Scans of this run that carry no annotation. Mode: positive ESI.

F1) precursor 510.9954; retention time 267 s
strong (>30%): 162.055 190.043 203.107 204.077 205.085 231.099 302.135
medium (5-30%): 118.065 136.039 159.082 160.094 163.057 177.065 204.947 211.122 263.237 276.119 277.130

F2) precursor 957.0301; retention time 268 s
strong (>30%): 146.060 175.081 204.061 205.112 231.103 262.118 319.066 428.314 479.184 480.185 523.144 556.097 625.279 749.568 754.841 782.219 799.013 932.233

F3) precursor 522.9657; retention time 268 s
strong (>30%): 121.066 162.053 205.081 213.078 216.251 245.072 248.031 253.097 263.044 281.114 283.046 291.187 324.923 330.215 334.799 339.139 374.676 452.140

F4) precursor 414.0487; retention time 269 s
strong (>30%): 140.106 203.069 229.084
medium (5-30%): 112.111 133.064 138.128 167.129 173.094 194.117 201.089 204.073 230.089 257.077 274.107 368.184
weak (<5%): 95.086 138.090 202.094

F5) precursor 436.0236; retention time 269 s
strong (>30%): 126.092 162.011 173.015 178.113 189.050 190.058 196.078 205.129 205.771 207.127 211.132 215.076 226.287 229.084 251.084 368.207 385.131 429.715

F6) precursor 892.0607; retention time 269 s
strong (>30%): 175.084 204.064 368.183 479.179 480.178
medium (5-30%): 140.104 146.058 162.055 186.054 205.084 230.100 231.102 232.100 275.097 302.133 369.183 433.177 436.172

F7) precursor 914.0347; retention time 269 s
strong (>30%): 436.170
medium (5-30%): 437.178 438.180 501.158 502.177
weak (<5%): 158.961 213.070 224.250 231.079 338.825 355.800 412.178 430.681 435.200 452.131 454.178 489.110 503.161

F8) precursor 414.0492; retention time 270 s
strong (>30%): 203.070 229.085
medium (5-30%): 95.084 112.111 133.063 138.127 140.106 167.129 194.117 201.090 204.072 230.088 274.109 368.184
weak (<5%): 166.122 173.096 184.133 257.083

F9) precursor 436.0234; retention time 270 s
strong (>30%): 119.079 141.112 149.160 149.990 156.888 162.011 163.012 163.071 167.103 190.061 196.061 201.094 203.068 205.126 206.978 235.105 312.080 325.886

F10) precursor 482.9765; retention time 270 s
strong (>30%): 162.010 253.065
medium (5-30%): 163.012 184.077 186.083 203.105 205.077 254.066 255.061
weak (<5%): 124.103 132.087 137.044 164.061 172.195 175.082 187.066 204.067 469.301

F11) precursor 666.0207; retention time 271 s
strong (>30%): 436.170
medium (5-30%): 214.074 231.085 437.173 438.179 452.151 489.164
weak (<5%): 162.010 196.068 203.069 240.118 246.923 294.119 330.057 435.931 459.176 460.111 663.349

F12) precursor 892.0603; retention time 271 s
strong (>30%): 146.059 175.090 203.057 204.067 205.090 231.110 247.112 259.095 368.185 369.186 396.183 433.174 436.167 452.135 458.152 479.181 480.177 481.195

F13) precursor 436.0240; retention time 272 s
strong (>30%): 129.058 140.103 154.959 163.834 197.044 197.072 203.072 204.072 214.073 215.077 225.062 228.063 229.083 243.063 279.070 292.027 299.110 368.178

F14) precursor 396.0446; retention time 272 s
strong (>30%): 140.109 141.112 157.065 167.129 201.088 203.068 229.085
medium (5-30%): 109.100 115.991 122.096 129.085 133.063 158.076 195.114 197.934 204.076 230.091 331.218

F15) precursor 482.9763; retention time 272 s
strong (>30%): 162.010 253.065
medium (5-30%): 163.013 164.000 254.068
weak (<5%): 140.114 141.081 166.063 187.218 203.068 231.110 253.227 255.065 376.127 396.141 436.152 470.155 474.169

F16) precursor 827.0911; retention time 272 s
strong (>30%): 368.183
medium (5-30%): 112.111 140.106 140.134 141.109 167.129 194.115 195.122 203.068 229.086 230.092 257.081 274.106 275.110 369.188 396.180 397.188
weak (<5%): 286.100

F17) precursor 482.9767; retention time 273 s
strong (>30%): 162.011 253.065
medium (5-30%): 163.013 164.007 254.067 255.065

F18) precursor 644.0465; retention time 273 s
strong (>30%): 123.025 140.105 181.103 194.121 203.072 229.085 231.084 274.097 368.183 369.189 396.186 495.099
medium (5-30%): 95.081 162.010 180.087 202.077 300.371 332.027

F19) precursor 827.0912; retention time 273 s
strong (>30%): 229.083 368.182 396.180
medium (5-30%): 140.109 166.117 179.932 194.116 203.070 204.077 226.950 253.064 356.075 367.801 370.210 371.229 458.149 489.120 578.462

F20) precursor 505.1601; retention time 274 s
strong (>30%): 167.124 196.056 213.110 215.074 278.136 279.182 317.164 325.965 338.151 374.176 423.476 440.114 450.260 454.493 458.159 459.125 496.406 503.472

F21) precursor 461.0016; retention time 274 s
strong (>30%): 123.028 125.020 152.848 160.943 171.110 181.097 227.124 231.085 232.088 258.983 286.213 368.198 456.136
medium (5-30%): 275.936 281.215 285.127 295.120 368.160

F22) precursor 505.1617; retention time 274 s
strong (>30%): 133.988 190.117 230.060 232.087 257.090 269.063 280.861 291.042 314.846 319.917 323.240 333.032 333.678 334.068 344.708 377.881 396.986 441.066

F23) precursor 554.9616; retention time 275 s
strong (>30%): 257.078 258.084
medium (5-30%): 112.114 132.053 143.083 179.852 186.073 203.071 229.087 230.082 253.070 259.053 274.105 285.076 286.070 324.232 377.116 436.164

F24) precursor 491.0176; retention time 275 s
strong (>30%): 107.966 115.059 121.065 133.986 189.083 192.920 261.105 262.112 264.152 265.169 297.072 348.978 359.055 378.098 378.865 396.867 470.371
medium (5-30%): 459.168

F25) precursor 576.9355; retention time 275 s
strong (>30%): 146.070 159.097 163.157 198.057 248.088 254.055 271.019 281.021 302.233 346.103 347.173 396.108 397.110 458.145 464.081 537.297 574.973 575.278

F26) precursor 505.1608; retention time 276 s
strong (>30%): 98.975 177.051 178.118 202.218 207.133 234.075 248.110 281.338 302.147 303.016 310.034 319.042 324.113 398.975 399.039 469.283 502.320 503.335

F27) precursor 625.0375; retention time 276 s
strong (>30%): 324.116 325.120 342.126
medium (5-30%): 182.929 205.067 244.110 269.089 292.902 302.147 323.132 326.120 339.107 343.129 350.180 351.298 394.954 527.497 566.002

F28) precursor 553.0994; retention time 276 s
strong (>30%): 162.016 201.092 203.073 229.081 250.180 251.185 253.062 257.083 368.185 369.180
medium (5-30%): 95.088 116.995 157.067 165.138 167.126 251.015 257.046 258.083

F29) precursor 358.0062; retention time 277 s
strong (>30%): 241.084
medium (5-30%): 157.099 177.056 185.095 212.077 213.089 214.087 242.088 302.136
weak (<5%): 142.066 146.980 161.061 167.093 169.108 170.078 178.055 199.066 275.018

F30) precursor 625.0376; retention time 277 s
strong (>30%): 324.118 342.128 343.128
medium (5-30%): 148.032 177.211 190.072 239.034 262.979 265.999 271.028 288.741 290.034 311.342 323.129 325.118 330.120 336.951 481.683

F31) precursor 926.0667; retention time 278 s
strong (>30%): 324.119 342.130
medium (5-30%): 325.123 343.132
weak (<5%): 326.129 344.131 922.014

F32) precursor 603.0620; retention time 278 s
strong (>30%): 177.054 302.138
medium (5-30%): 178.058 189.056 234.076 303.140 304.139
weak (<5%): 96.131 99.882 117.014 127.096 149.065 156.206 161.058 222.946 333.958 339.125 458.144

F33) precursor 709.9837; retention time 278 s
strong (>30%): 107.968 241.088 324.118 409.101
medium (5-30%): 107.029 165.041 191.119 196.070 201.766 221.012 253.085 276.144 302.140 342.126 402.102 423.676 517.656 532.051

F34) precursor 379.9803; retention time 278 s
strong (>30%): 177.057 241.091 309.069
medium (5-30%): 109.992 185.021 185.054 234.066 286.001 290.048 291.065 302.132 303.141 305.961 339.052 343.091 345.066 372.031 378.121

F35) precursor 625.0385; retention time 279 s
strong (>30%): 324.117 342.130
medium (5-30%): 169.831 223.145 251.078 283.190 287.075 305.094 309.294 325.119 326.122 337.090 339.176 340.071 343.032 343.129 471.671 475.165

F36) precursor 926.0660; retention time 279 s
strong (>30%): 324.119 342.130
medium (5-30%): 325.122 343.133
weak (<5%): 326.125 344.135

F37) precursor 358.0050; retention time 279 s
strong (>30%): 213.088 241.084
medium (5-30%): 129.068 177.054 185.095 197.063 198.068 214.093 242.088 302.138
weak (<5%): 95.118 103.056 118.130 142.076 169.101 170.067 216.035 269.084

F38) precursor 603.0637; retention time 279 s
strong (>30%): 177.053 302.137
medium (5-30%): 178.056 189.054 234.074 303.139
weak (<5%): 126.090 179.059 190.058 304.144

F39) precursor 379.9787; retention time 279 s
strong (>30%): 100.935 161.058 177.054 249.994 290.034 302.138 303.019 309.080 310.090 313.076 336.151 360.195
medium (5-30%): 183.072 213.090 217.051 263.018 344.083 376.107

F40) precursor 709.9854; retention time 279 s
strong (>30%): 107.966 324.119 342.129 407.153 409.092
medium (5-30%): 121.064 272.870 302.129 346.173 347.040 364.100 365.103 408.154 410.098 410.257 489.330 651.249 658.247

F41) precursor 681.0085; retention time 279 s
strong (>30%): 309.071 380.109
medium (5-30%): 95.087 111.933 158.094 175.074 227.952 302.141 310.077 324.106 334.100 340.090 372.964 381.112 381.221 467.457 480.682 646.200

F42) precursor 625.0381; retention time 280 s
strong (>30%): 324.117 342.128
medium (5-30%): 177.051 189.052 234.078 291.806 302.154 317.206 325.124 330.118 339.034 339.120 343.129 357.100 358.096 376.098 394.114 481.682

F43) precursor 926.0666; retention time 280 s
strong (>30%): 324.119 342.130
medium (5-30%): 325.122 343.132
weak (<5%): 326.123

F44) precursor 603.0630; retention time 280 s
strong (>30%): 177.054 302.137
medium (5-30%): 178.057 189.052 234.075 303.140
weak (<5%): 126.092 161.057 217.046

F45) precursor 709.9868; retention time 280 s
strong (>30%): 107.966 324.120 342.128 407.155 408.161 409.093
medium (5-30%): 149.148 161.053 216.755 327.011 329.030 329.055 334.106 343.141 357.194 409.162 481.189 492.718

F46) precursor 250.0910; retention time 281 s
strong (>30%): 97.991 118.043 135.077 144.994 145.066 146.017 146.896 149.063 163.116 177.060 178.062 186.021 187.003 193.016 205.106 207.061 220.989 235.029

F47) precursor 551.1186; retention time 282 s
strong (>30%): 250.177
medium (5-30%): 146.190 154.044 157.090 161.051 173.089 234.071 235.874 251.182 277.104 290.997 322.117 359.077 368.381 398.204 411.245 473.751 545.628

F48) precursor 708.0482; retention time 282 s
strong (>30%): 249.063 407.153 408.167
medium (5-30%): 166.127 204.887 250.066 297.058 345.118 360.097 362.086 403.859 407.202 409.209 439.941 489.238 525.857 615.221 673.773

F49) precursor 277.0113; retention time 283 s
strong (>30%): 161.058 175.075 176.082 204.077 205.085
medium (5-30%): 121.061 133.063 141.066 144.059 149.093 159.079 162.063 177.086 206.091
weak (<5%): 95.891 105.073 138.846 147.048

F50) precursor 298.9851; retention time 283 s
strong (>30%): 121.061 177.053
medium (5-30%): 104.060 105.068 121.123 128.947 131.050 142.118 150.976 161.056 161.982 163.913 168.033 176.912 189.052 205.081 219.993 227.006

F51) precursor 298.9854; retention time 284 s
strong (>30%): 103.054 177.054
medium (5-30%): 106.095 110.919 126.095 142.125 161.051 164.982 170.904 186.908 190.149 201.015 248.986 278.119

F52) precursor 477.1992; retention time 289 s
strong (>30%): 250.177
medium (5-30%): 144.032 178.810 186.063 208.833 210.060 224.012 232.082 235.130 241.076 243.126 248.160 251.182 315.017 315.168 322.136 409.134 452.311

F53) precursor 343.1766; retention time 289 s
strong (>30%): 240.231
medium (5-30%): 95.082 116.952 132.965 160.133 165.156 178.847 183.186 190.913 209.895 212.934 226.222 235.258 236.111 241.237 249.904 259.198 303.158

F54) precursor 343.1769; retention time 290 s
strong (>30%): 240.229
medium (5-30%): 109.107 139.051 142.023 165.162 183.167 193.897 210.068 212.951 241.233 242.224 259.134 289.154 324.229 340.953
weak (<5%): 242.785 250.036

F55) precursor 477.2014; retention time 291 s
strong (>30%): 250.175
medium (5-30%): 121.060 123.921 132.053 154.047 169.150 180.022 192.951 205.087 209.043 211.065 211.180 251.180 279.058 281.078 328.959 331.886 357.824

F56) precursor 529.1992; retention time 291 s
strong (>30%): 231.066 232.069
medium (5-30%): 140.144 157.025 158.964 164.919 182.042 185.008 185.062 199.112 214.089 228.169 259.059 287.130 303.152 355.936 413.129 482.387

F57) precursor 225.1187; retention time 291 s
strong (>30%): 143.117
medium (5-30%): 96.925 100.113 101.949 102.945 104.954 107.085 144.118 156.973 158.034 167.067 169.075 184.968 185.054 195.093 205.013 207.027 217.084

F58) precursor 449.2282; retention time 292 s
strong (>30%): 225.195
medium (5-30%): 100.113 143.117 226.199
weak (<5%): 97.948 101.109 101.885 117.128 129.837 135.001 139.048 157.103 174.843 200.056 215.980 227.124 227.202 262.180

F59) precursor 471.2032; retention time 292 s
strong (>30%): 247.177 250.177 265.184
medium (5-30%): 127.056 155.150 158.157 193.000 193.786 207.010 218.917 225.211 242.794 248.178 250.272 251.179 308.896 333.908 405.847

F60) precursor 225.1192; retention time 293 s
strong (>30%): 143.117
medium (5-30%): 100.111 101.947 121.899 144.121 174.897 182.195 199.817
weak (<5%): 95.084 97.991 101.113 106.139 162.852 182.090 208.076 209.114 210.119 211.003

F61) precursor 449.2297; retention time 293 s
strong (>30%): 225.195
medium (5-30%): 100.112 143.116 226.198
weak (<5%): 227.197

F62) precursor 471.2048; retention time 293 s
strong (>30%): 247.176
medium (5-30%): 225.194 226.195 248.180 250.171 265.192
weak (<5%): 100.111 123.843 143.967 152.064 175.108 190.039 204.059 220.862 227.180 247.135 249.184 266.189

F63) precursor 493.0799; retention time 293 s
strong (>30%): 247.175
medium (5-30%): 97.867 121.068 134.999 181.098 198.098 248.181 248.225 249.189 250.172 251.166 265.188 266.201 269.056 269.105 269.137 399.146 489.775

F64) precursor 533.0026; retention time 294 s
strong (>30%): 177.055 182.007 195.060 250.974 258.992 264.078 275.149 285.032 286.039 287.031 302.835 321.035 327.149 344.888 351.003 418.163 419.159 482.368

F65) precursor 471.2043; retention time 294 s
strong (>30%): 247.177 250.171
medium (5-30%): 135.040 179.110 195.049 203.071 220.779 228.144 247.721 248.180 249.148 260.856 263.121 265.190 266.178 273.949 323.107 323.221

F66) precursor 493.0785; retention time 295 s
strong (>30%): 124.895 213.148 224.043 236.049 245.106 247.175 250.169 265.195 269.134 276.055 308.874 329.344 346.135 376.818 408.300 447.231 479.222 490.357

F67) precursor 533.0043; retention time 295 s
strong (>30%): 180.929 195.071 245.224 260.979 328.994 355.072 418.165 418.203 419.174 452.783
medium (5-30%): 245.882 263.893 285.039 286.822 337.108 420.205 433.930 528.645

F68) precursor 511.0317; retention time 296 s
strong (>30%): 140.108 203.068 229.085 274.109 368.182
medium (5-30%): 95.086 111.103 112.110 118.078 141.109 167.003 167.128 201.092 204.075 210.094 230.091 312.167 369.173

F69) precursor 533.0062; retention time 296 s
strong (>30%): 123.113 158.967 230.000 231.097 274.108 302.822 305.154 311.929 355.155 381.834 411.912 418.163 418.278 419.164 420.165 437.187 489.036 523.966

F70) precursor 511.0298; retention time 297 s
strong (>30%): 140.106 203.070 229.085 368.184
medium (5-30%): 95.082 109.994 126.088 166.119 166.160 167.126 173.098 194.117 194.799 204.073 204.962 230.088 274.103 348.150

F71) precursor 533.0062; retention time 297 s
strong (>30%): 418.163 419.166
medium (5-30%): 128.952 156.129 172.103 175.947 190.907 216.047 245.128 247.052 272.979 282.244 327.728 351.269 352.288 392.199 435.898 531.381

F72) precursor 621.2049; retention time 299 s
strong (>30%): 128.954 154.967 213.102 244.848 290.167 313.211 321.061 331.203 332.978 390.258 403.010 431.059 431.125 478.017 484.190 506.026 603.398 619.427

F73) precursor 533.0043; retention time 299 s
strong (>30%): 156.956 198.985 205.093 210.883 225.193 280.098 298.853 331.893 409.130 411.795 418.169 419.162 531.356
medium (5-30%): 236.221 286.948 384.867 389.009 393.019

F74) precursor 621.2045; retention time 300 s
strong (>30%): 182.088 197.123 216.147 273.167 275.920 283.108 316.988 388.801 390.349 409.243 435.010 456.010 482.838 525.622 528.665 546.361 559.950 599.089

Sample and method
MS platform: maXis
Preparation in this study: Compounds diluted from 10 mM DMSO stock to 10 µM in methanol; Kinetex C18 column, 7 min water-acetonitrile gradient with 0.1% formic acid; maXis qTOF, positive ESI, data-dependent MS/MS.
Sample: run type: standard; material: natural product library compound MLS001140853; method: Bruker maXis qTOF, positive ESI, C18 reversed phase LC-MS/MS
Study: NIH Natural Products Library
